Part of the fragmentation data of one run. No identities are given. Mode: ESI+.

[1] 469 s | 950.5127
86.0971; 26% | 91.9332; 5% | 125.0001; 11% | 184.0736; 100% | 185.0771; 4% | 198.0893; 6% | 914.5336; 4% | 950.5106; 19%

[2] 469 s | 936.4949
86.0971; 21% | 125.0001; 13% | 184.0736; 100% | 185.0767; 5% | 878.5267; 8% | 936.4978; 13%

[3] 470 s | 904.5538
86.0971; 18% | 125.0000; 12% | 184.0736; 100% | 185.0777; 5% | 904.5619; 10%

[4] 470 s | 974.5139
86.0971; 25% | 91.9316; 9% | 125.0001; 14% | 184.0736; 100% | 185.0766; 6% | 938.5170; 4%

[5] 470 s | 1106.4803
86.0971; 27% | 125.0001; 18% | 184.0736; 100% | 185.0768; 8% | 198.0892; 6% | 1070.4980; 7% | 1106.4841; 27%

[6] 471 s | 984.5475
86.0971; 21% | 125.0001; 12% | 184.0736; 100% | 185.0773; 5% | 984.5479; 17%

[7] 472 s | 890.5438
86.0971; 14% | 125.0002; 8% | 184.0736; 100% | 185.0773; 3% | 890.5451; 14%

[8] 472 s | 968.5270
86.0971; 21% | 91.9295; 3% | 125.0002; 12% | 184.0736; 100% | 185.0775; 4% | 968.5292; 13%

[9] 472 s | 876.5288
86.0971; 17% | 125.0001; 10% | 184.0735; 100% | 876.5284; 14%

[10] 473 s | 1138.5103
86.0971; 28% | 91.9285; 4% | 124.9999; 14% | 184.0736; 100% | 185.0768; 5% | 198.0890; 3% | 1102.5353; 6% | 1103.5222; 3% | 1138.5109; 17%

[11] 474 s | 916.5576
86.0971; 20% | 125.0001; 11% | 184.0736; 100% | 185.0770; 4% | 848.5599; 7% | 880.5850; 5% | 916.5681; 5%

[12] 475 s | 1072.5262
86.0971; 24% | 125.0002; 10% | 184.0736; 100% | 185.0764; 5% | 198.0895; 5% | 1004.5154; 4% | 1036.5516; 6% | 1072.5322; 12%

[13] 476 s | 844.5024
60.0816; 4% | 86.0971; 20% | 91.9292; 4% | 124.9999; 10% | 184.0735; 100% | 844.5028; 13%

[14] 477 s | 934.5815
86.0971; 15% | 91.9296; 4% | 125.0001; 10% | 184.0735; 100% | 185.0773; 3% | 876.5277; 19% | 877.5289; 7%

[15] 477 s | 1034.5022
86.0971; 25% | 91.9337; 4% | 125.0001; 13% | 184.0735; 100% | 185.0765; 6% | 1034.4990; 21%

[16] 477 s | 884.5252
86.0971; 22% | 125.0002; 11% | 184.0736; 100% | 185.0770; 5% | 884.5296; 11%

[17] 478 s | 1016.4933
86.0971; 24% | 91.9302; 10% | 125.0000; 17% | 184.0736; 100% | 198.0899; 4% | 1016.4875; 23%

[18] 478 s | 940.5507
86.0971; 22% | 125.0001; 12% | 184.0736; 100% | 185.0773; 6%

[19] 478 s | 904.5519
86.0971; 21% | 125.0001; 10% | 184.0736; 100% | 185.0772; 5% | 904.5635; 10%

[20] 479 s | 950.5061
86.0971; 24% | 125.0002; 10% | 184.0736; 100% | 185.0768; 5% | 198.0899; 4% | 914.5368; 3% | 950.5099; 18%

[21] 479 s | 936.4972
86.0971; 21% | 125.0001; 11% | 184.0736; 100% | 185.0776; 5% | 877.5287; 4% | 878.5289; 14% | 879.5352; 3% | 936.5020; 10%

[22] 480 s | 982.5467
86.0971; 20% | 125.0001; 13% | 184.0736; 100% | 185.0771; 3% | 982.5494; 20%

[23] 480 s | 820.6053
59.0612; 4% | 86.0971; 15% | 91.9303; 9% | 125.0002; 11% | 184.0735; 100% | 185.0768; 4% | 802.5868; 6%

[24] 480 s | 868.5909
86.0971; 21% | 91.9336; 3% | 125.0002; 10% | 184.0736; 100% | 185.0764; 4% | 810.5410; 13% | 811.5353; 4%

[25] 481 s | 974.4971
86.0971; 22% | 125.0000; 13% | 184.0736; 100% | 185.0771; 8% | 974.4951; 10%

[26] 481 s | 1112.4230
86.0971; 32% | 125.0002; 17% | 184.0735; 100% | 185.0772; 7% | 198.0890; 7% | 1076.4430; 3% | 1112.4381; 26%

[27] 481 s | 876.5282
86.0971; 17% | 125.0001; 9% | 184.0735; 100% | 876.5285; 12%

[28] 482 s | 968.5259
86.0971; 24% | 91.9312; 3% | 125.0001; 13% | 184.0736; 100% | 185.0771; 4% | 968.5329; 14%

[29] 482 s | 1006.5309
86.0971; 25% | 125.0001; 13% | 184.0736; 100% | 185.0771; 6% | 713.5328; 5% | 1006.5413; 15%

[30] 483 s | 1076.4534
86.0971; 25% | 91.9312; 6% | 98.9847; 3% | 125.0001; 13% | 184.0736; 100% | 185.0774; 6%

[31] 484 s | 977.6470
86.0971; 24% | 125.0003; 14% | 184.0736; 100% | 185.0766; 5%

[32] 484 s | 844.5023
60.0816; 4% | 86.0971; 23% | 125.0001; 11% | 184.0735; 100% | 185.0774; 4% | 844.5015; 12%

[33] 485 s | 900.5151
86.0971; 28% | 91.9318; 12% | 125.0000; 11% | 146.9819; 7% | 184.0736; 100% | 185.0776; 4% | 643.4923; 19% | 644.4951; 11% | 841.4443; 6% | 900.5157; 20%

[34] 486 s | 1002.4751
86.0971; 27% | 91.9316; 4% | 104.1076; 4% | 125.0000; 11% | 184.0736; 100% | 185.0769; 5% | 1002.4794; 26%

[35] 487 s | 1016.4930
86.0971; 27% | 91.9307; 8% | 125.0000; 15% | 184.0737; 100% | 185.0770; 4% | 198.0892; 5% | 1016.4948; 24%

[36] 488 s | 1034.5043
86.0971; 23% | 91.9291; 6% | 98.9845; 3% | 125.0002; 14% | 184.0736; 100% | 185.0778; 6% | 1034.5012; 20%

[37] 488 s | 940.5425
86.0971; 22% | 125.0000; 12% | 184.0737; 100% | 185.0773; 6%

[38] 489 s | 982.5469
86.0971; 21% | 125.0002; 13% | 184.0736; 100% | 185.0766; 3% | 982.5494; 17%

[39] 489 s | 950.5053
86.0971; 25% | 125.0001; 15% | 184.0737; 100% | 185.0772; 5% | 198.0895; 4% | 914.5222; 4% | 950.5066; 21%

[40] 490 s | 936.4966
86.0971; 19% | 125.0000; 14% | 184.0735; 100% | 185.0769; 6% | 936.4943; 14%

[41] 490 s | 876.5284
86.0971; 18% | 125.0001; 10% | 184.0736; 100% | 876.5275; 14%

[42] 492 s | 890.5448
86.0971; 19% | 125.0002; 9% | 184.0736; 100% | 185.0764; 4% | 890.5486; 15%

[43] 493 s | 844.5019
60.0817; 4% | 86.0971; 24% | 125.0001; 11% | 184.0736; 100% | 844.5015; 17%

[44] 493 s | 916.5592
86.0971; 19% | 125.0001; 11% | 184.0737; 100% | 185.0773; 3% | 848.5621; 6% | 880.5906; 4% | 916.5649; 7%

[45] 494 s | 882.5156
86.0971; 21% | 125.0001; 11% | 184.0736; 100% | 185.0774; 5%

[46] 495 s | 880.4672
86.0971; 20% | 125.0001; 11% | 184.0736; 100% | 185.0772; 6%

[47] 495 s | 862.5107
60.0815; 4% | 86.0971; 19% | 91.9278; 3% | 91.9341; 4% | 125.0001; 10% | 184.0736; 100% | 185.0764; 4% | 862.5118; 11%

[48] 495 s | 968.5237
86.0971; 25% | 91.9308; 7% | 125.0002; 14% | 184.0737; 100% | 185.0771; 5% | 968.5258; 12%

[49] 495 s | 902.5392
86.0971; 19% | 91.9303; 8% | 125.0002; 12% | 184.0737; 100% | 185.0765; 6% | 902.5334; 7%

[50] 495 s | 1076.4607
86.0971; 24% | 98.9846; 4% | 125.0001; 15% | 184.0736; 100% | 185.0775; 5% | 1040.5002; 5% | 1076.4741; 14%

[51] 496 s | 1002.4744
86.0971; 21% | 125.0001; 14% | 184.0736; 100% | 185.0772; 5% | 1002.4761; 21%

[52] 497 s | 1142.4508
86.0972; 25% | 91.9313; 4% | 98.9843; 3% | 125.0000; 17% | 184.0737; 100% | 185.0771; 5% | 198.0893; 4% | 1106.4677; 4% | 1142.4645; 17%

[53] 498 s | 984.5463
86.0971; 21% | 125.0002; 12% | 184.0736; 100% | 185.0771; 6% | 984.5478; 18%

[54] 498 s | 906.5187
86.0972; 24% | 91.9331; 6% | 125.0001; 12% | 184.0737; 100% | 185.0764; 7% | 870.5385; 3% | 906.5178; 12%

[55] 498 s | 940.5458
86.0971; 20% | 91.9303; 6% | 125.0001; 12% | 184.0737; 100% | 185.0777; 7%

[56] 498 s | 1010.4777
86.0971; 22% | 98.9847; 3% | 125.0000; 11% | 184.0737; 100% | 185.0781; 6% | 974.5139; 3%

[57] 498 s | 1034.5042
86.0972; 23% | 104.1074; 3% | 125.0001; 15% | 184.0736; 100% | 185.0766; 7% | 1034.4999; 22%

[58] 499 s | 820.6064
60.0815; 4% | 86.0971; 21% | 125.0001; 10% | 184.0736; 100% | 185.0776; 3% | 756.5538; 6% | 788.5817; 4%

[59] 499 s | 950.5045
86.0972; 26% | 91.9326; 3% | 125.0002; 14% | 184.0737; 100% | 185.0771; 6% | 198.0898; 7% | 914.5312; 4% | 950.5038; 28%

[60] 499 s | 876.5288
86.0972; 18% | 125.0002; 10% | 184.0737; 100% | 876.5290; 15%

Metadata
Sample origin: Homo sapiens
Mass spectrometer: Q-Exactive
Preparation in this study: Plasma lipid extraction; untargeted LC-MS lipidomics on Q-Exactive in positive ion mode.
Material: plasma
Clinical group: normal control
Method: positive mode LC-MS, Q-Exactive
Data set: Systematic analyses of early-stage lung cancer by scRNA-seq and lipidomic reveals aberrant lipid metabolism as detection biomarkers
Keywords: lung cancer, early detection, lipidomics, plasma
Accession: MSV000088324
